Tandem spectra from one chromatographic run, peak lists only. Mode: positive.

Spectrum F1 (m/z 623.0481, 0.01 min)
Mass, Abundance
269.940, 5
331.956, 10
351.962, 8
353.958, 6
393.971, 24
413.979, 13
415.975, 15
455.988, 20
457.985, 6
475.994, 22
477.991, 41
540.007, 100
541.010, 13
558.015, 33

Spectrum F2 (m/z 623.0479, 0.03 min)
Mass, Abundance
289.944, 5
331.955, 8
393.971, 15
413.978, 10
415.974, 14
455.989, 15
475.994, 20
477.990, 38
540.006, 100
541.009, 14
558.020, 31

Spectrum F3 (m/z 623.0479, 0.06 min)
Mass, Abundance
289.945, 4
331.957, 6
351.959, 6
393.972, 15
413.978, 11
415.973, 13
455.988, 14
457.983, 5
475.996, 15
477.989, 31
540.006, 100
541.011, 10
558.017, 30
559.021, 5

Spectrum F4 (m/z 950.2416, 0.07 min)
Mass, Abundance
329.194, 34
330.198, 6
644.011, 100
645.020, 17
646.015, 4

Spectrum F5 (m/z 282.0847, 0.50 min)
Mass, Abundance
154.065, 5
182.062, 100
183.064, 12
194.061, 9
195.066, 7
210.057, 60
210.093, 58
211.059, 8
211.098, 6
222.052, 4
238.087, 88
239.091, 15

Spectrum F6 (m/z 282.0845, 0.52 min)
Mass, Abundance
154.066, 5
182.061, 100
183.063, 16
194.061, 10
195.072, 3
210.057, 53
210.092, 51
211.058, 6
211.096, 7
238.088, 72
239.089, 8

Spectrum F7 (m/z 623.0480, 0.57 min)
Mass, Abundance
289.943, 6
331.953, 8
351.963, 6
393.969, 16
413.977, 10
415.974, 12
455.989, 16
457.984, 5
475.993, 22
477.990, 40
478.990, 5
540.006, 100
541.010, 10
558.016, 32

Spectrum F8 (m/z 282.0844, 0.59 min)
Mass, Abundance
154.067, 4
167.075, 3
182.061, 100
183.064, 16
194.060, 9
195.068, 4
210.056, 57
210.093, 56
211.059, 10
211.095, 10
222.057, 3
238.087, 83
239.091, 13

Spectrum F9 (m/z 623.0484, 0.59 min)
Mass, Abundance
331.955, 10
351.962, 9
393.973, 16
413.977, 11
415.974, 12
455.990, 13
457.981, 5
475.994, 19
477.990, 41
478.991, 5
540.007, 100
541.008, 11
558.018, 30
559.017, 7

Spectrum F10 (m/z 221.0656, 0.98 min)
Mass, Abundance
79.029, 4
80.049, 7
81.058, 10
107.061, 60
108.069, 100
109.072, 7
158.074, 6
159.076, 5
168.056, 6
170.073, 9
185.083, 55
186.090, 37

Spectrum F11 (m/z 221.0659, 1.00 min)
Mass, Abundance
79.029, 5
80.050, 8
81.057, 10
92.051, 5
107.061, 53
108.069, 100
109.073, 4
158.073, 3
159.079, 4
168.058, 5
169.064, 5
170.071, 4
185.083, 47
186.091, 23

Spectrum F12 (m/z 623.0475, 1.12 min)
Mass, Abundance
331.955, 7
351.961, 9
393.972, 14
395.963, 5
413.978, 12
415.974, 9
455.992, 13
457.984, 6
475.994, 15
477.990, 25
540.006, 100
541.007, 10
558.017, 30

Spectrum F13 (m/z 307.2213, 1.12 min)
Mass, Abundance
104.983, 4
105.982, 4
118.999, 20
119.998, 6
121.014, 100
122.017, 11
122.994, 7
123.012, 8
137.010, 67
138.010, 6
138.990, 5
153.004, 26
155.021, 14
171.015, 14

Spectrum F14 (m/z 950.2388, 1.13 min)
Mass, Abundance
329.194, 52
330.198, 12
331.192, 4
644.012, 100
645.014, 11
646.007, 5

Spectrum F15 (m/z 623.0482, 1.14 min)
Mass, Abundance
289.945, 5
331.955, 6
351.962, 7
393.973, 21
413.980, 10
415.973, 14
455.988, 16
457.984, 10
475.995, 19
477.993, 35
540.007, 100
541.007, 14
558.015, 28
559.023, 5

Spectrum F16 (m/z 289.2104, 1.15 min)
Mass, Abundance
75.026, 12
106.978, 7
118.998, 39
119.997, 7
121.014, 100
122.015, 19
122.994, 13
123.009, 7
137.009, 77
138.988, 17
153.005, 22
155.023, 7
156.999, 8
171.014, 26

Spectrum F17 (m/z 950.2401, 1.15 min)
Mass, Abundance
329.195, 21
330.200, 8
644.008, 100
645.010, 17
646.023, 5

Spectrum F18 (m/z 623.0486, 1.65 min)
Mass, Abundance
289.944, 5
331.954, 6
351.962, 5
393.973, 15
413.979, 11
415.974, 12
455.988, 14
457.986, 6
475.997, 20
477.991, 41
478.990, 6
540.006, 100
541.009, 13
558.017, 27

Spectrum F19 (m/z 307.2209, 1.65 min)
Mass, Abundance
104.984, 9
118.998, 24
119.999, 4
121.014, 100
122.013, 9
123.010, 5
137.010, 52
138.008, 6
139.001, 7
153.004, 30
155.021, 13
156.020, 3
156.996, 6
171.014, 14

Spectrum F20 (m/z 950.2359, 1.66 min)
Mass, Abundance
329.195, 33
330.196, 4
331.202, 3
644.009, 100
645.016, 20
646.019, 7

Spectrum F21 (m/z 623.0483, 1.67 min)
Mass, Abundance
331.956, 7
351.959, 6
393.971, 16
413.977, 13
415.973, 14
455.990, 13
457.983, 7
475.995, 18
477.990, 32
540.006, 100
541.013, 10
558.017, 27

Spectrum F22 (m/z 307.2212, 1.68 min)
Mass, Abundance
104.983, 13
118.997, 12
121.015, 100
122.017, 7
123.012, 10
137.009, 58
138.009, 6
139.026, 4
153.005, 31
154.008, 10
154.997, 6
155.020, 17
171.016, 23
172.012, 6

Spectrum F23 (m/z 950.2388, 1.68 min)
Mass, Abundance
329.196, 35
330.198, 9
643.890, 3
644.010, 100
645.016, 21
646.024, 3

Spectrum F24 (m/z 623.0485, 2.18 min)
Mass, Abundance
289.948, 7
331.954, 9
351.964, 5
353.959, 5
393.971, 23
395.969, 5
413.979, 11
415.973, 12
455.990, 13
475.995, 19
477.990, 31
540.006, 100
541.011, 11
558.018, 27

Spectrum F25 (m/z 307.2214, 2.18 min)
Mass, Abundance
118.999, 18
121.015, 100
122.014, 10
123.012, 7
137.009, 68
138.009, 10
139.005, 17
153.004, 36
155.020, 15
156.998, 6
171.015, 28
172.013, 6
173.015, 5
205.107, 6

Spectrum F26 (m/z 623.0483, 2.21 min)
Mass, Abundance
289.945, 7
331.957, 9
351.962, 7
393.973, 18
413.978, 14
415.974, 16
455.988, 17
457.984, 9
475.993, 19
477.990, 39
540.006, 100
541.008, 12
558.016, 30
559.018, 6

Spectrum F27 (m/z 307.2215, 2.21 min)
Mass, Abundance
104.982, 5
118.999, 24
121.014, 100
122.016, 9
122.995, 12
137.009, 57
138.006, 7
138.986, 5
139.003, 10
153.003, 23
155.023, 9
158.925, 5
171.014, 17
171.935, 4

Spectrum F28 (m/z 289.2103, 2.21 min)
Mass, Abundance
75.026, 11
104.982, 26
118.997, 23
121.014, 61
122.016, 16
122.993, 11
123.010, 5
131.000, 6
137.009, 100
139.024, 6
153.003, 37
155.020, 14
171.016, 24
209.967, 5

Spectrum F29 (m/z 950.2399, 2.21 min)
Mass, Abundance
329.196, 33
330.195, 10
644.012, 100
645.017, 12
646.014, 5

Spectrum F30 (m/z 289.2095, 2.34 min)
Mass, Abundance
118.999, 41
121.014, 65
122.992, 13
137.010, 100
138.989, 12
153.003, 27
171.016, 13
182.060, 19
184.076, 23
210.057, 15
210.094, 20
212.108, 62
238.088, 43
239.092, 13

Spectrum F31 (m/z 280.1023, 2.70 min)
Mass, Abundance
65.039, 9
92.050, 40
93.056, 7
95.061, 7
107.060, 8
108.045, 71
109.048, 6
122.072, 9
124.087, 100
125.090, 12
156.012, 24
186.034, 16
204.045, 18
213.115, 18

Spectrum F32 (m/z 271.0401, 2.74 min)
Mass, Abundance
65.039, 8
80.050, 6
92.050, 64
93.053, 5
108.045, 100
109.048, 5
110.061, 3
116.028, 7
156.012, 29

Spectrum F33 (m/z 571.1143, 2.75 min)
Mass, Abundance
279.091, 4
293.016, 12
301.074, 100
302.076, 12
303.071, 5

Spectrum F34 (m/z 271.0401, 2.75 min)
Mass, Abundance
65.039, 14
80.050, 8
92.050, 79
93.053, 6
108.045, 100
109.048, 6
110.060, 4
116.028, 11
156.012, 25

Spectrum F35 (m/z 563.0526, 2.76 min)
Mass, Abundance
108.044, 6
156.012, 19
271.035, 11
293.014, 100
294.013, 16
295.012, 14
308.984, 6
311.022, 8
326.989, 5
345.001, 11
428.846, 4
481.296, 4
486.954, 4

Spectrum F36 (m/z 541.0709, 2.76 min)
Mass, Abundance
108.045, 13
156.012, 100
157.015, 10
158.008, 4
271.032, 51
272.034, 6
273.023, 4

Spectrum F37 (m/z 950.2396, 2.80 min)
Mass, Abundance
329.196, 35
330.199, 6
331.196, 5
644.011, 100
645.013, 17
646.013, 4
706.010, 3
826.801, 3

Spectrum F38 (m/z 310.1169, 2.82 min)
Mass, Abundance
137.010, 3
182.061, 27
210.057, 40
210.093, 20
211.060, 3
211.098, 4
238.088, 100
239.089, 18
282.076, 9
283.080, 4

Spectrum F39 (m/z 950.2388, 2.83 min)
Mass, Abundance
329.196, 36
330.193, 7
331.198, 7
644.010, 100
645.023, 14
646.022, 5

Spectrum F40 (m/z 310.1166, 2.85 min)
Mass, Abundance
182.061, 26
183.068, 3
210.056, 34
210.092, 23
211.059, 6
238.088, 100
239.091, 15
282.076, 15

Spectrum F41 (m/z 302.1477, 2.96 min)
Mass, Abundance
114.956, 3
182.061, 19
183.064, 3
210.056, 14
210.092, 26
238.088, 100
239.090, 18
270.113, 14

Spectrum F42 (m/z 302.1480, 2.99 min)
Mass, Abundance
84.961, 5
166.944, 3
182.063, 22
183.067, 5
210.055, 30
210.091, 29
211.054, 4
211.096, 7
238.087, 100
239.091, 26
270.112, 10
271.114, 4

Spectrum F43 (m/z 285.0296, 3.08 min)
Mass, Abundance
65.040, 15
80.049, 7
92.050, 87
93.054, 8
108.045, 100
109.049, 7
110.061, 10
130.018, 13
132.014, 3
156.012, 28

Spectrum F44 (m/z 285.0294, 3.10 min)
Mass, Abundance
65.039, 13
80.050, 6
92.050, 77
93.054, 4
108.045, 100
109.048, 5
110.060, 4
130.018, 8
156.012, 25

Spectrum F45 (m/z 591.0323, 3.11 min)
Mass, Abundance
156.011, 5
285.023, 12
287.011, 5
307.004, 100
308.004, 16
309.000, 36
310.008, 3
322.968, 11
340.981, 4
342.974, 9
358.988, 14
359.991, 5
377.008, 3
378.998, 5

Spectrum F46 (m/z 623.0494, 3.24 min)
Mass, Abundance
289.943, 6
331.956, 9
351.965, 5
393.971, 20
413.976, 13
415.975, 13
455.988, 16
457.988, 7
475.995, 15
477.991, 38
540.006, 100
541.010, 13
558.016, 32
559.022, 5

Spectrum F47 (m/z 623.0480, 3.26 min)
Mass, Abundance
331.955, 8
351.962, 10
353.956, 5
393.972, 18
413.977, 12
415.974, 11
455.987, 20
457.988, 5
475.993, 17
477.992, 34
478.988, 6
540.005, 100
541.009, 14
558.015, 27

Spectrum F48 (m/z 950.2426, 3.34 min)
Mass, Abundance
329.195, 30
330.192, 4
644.013, 100
645.011, 17
646.007, 4

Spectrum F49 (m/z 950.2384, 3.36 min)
Mass, Abundance
329.196, 25
330.197, 11
331.198, 5
644.013, 100
645.012, 16

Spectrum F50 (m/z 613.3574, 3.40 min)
Mass, Abundance
87.043, 30
305.238, 23
610.350, 100
611.356, 34

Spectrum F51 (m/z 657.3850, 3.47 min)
Mass, Abundance
90.976, 100
124.080, 98
256.895, 77
329.031, 67
397.001, 70
432.020, 67

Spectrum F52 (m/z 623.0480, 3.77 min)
Mass, Abundance
289.945, 5
291.940, 5
331.955, 10
351.962, 8
373.964, 5
393.973, 15
413.981, 13
415.974, 12
455.989, 17
475.994, 18
477.989, 30
540.006, 100
541.011, 10
558.018, 30

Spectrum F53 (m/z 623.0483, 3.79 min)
Mass, Abundance
289.944, 5
331.959, 7
353.961, 6
393.975, 11
413.978, 12
415.973, 18
455.987, 15
457.983, 7
475.993, 17
477.991, 38
540.006, 100
541.012, 14
558.017, 36
559.022, 5

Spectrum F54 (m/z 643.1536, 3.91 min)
Mass, Abundance
311.080, 3
333.064, 100
334.069, 19
335.057, 8
385.051, 5
602.020, 4

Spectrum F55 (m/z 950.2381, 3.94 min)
Mass, Abundance
132.987, 4
329.195, 26
644.010, 100
645.010, 17
645.997, 4

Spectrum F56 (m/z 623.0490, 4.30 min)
Mass, Abundance
289.946, 5
331.953, 8
351.959, 5
353.957, 5
393.971, 17
413.978, 9
415.975, 10
455.989, 18
475.994, 17
477.991, 27
478.991, 4
540.006, 100
541.007, 13
558.016, 28

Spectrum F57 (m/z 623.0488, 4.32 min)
Mass, Abundance
289.946, 6
331.956, 10
351.960, 5
393.972, 21
413.978, 11
415.972, 11
455.989, 18
457.987, 6
475.995, 16
477.990, 40
478.983, 5
540.007, 100
541.011, 14
558.016, 30

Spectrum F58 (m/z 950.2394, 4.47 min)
Mass, Abundance
329.194, 42
330.193, 7
331.194, 8
601.683, 5
644.011, 100
645.012, 13
758.252, 5

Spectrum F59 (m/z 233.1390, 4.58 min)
Mass, Abundance
91.055, 37
115.055, 22
117.071, 18
141.070, 16
155.085, 16
178.078, 32
190.079, 16
191.086, 47
202.078, 25
203.086, 100
204.094, 41
205.101, 21
217.102, 50
218.109, 48

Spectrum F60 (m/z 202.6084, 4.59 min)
Mass, Abundance
96.988, 19
116.001, 25
128.063, 22
178.077, 26
189.074, 50
190.079, 100

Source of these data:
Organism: Homo sapiens
Mass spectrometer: maXis
Material: standard mix
Run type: standard
Title: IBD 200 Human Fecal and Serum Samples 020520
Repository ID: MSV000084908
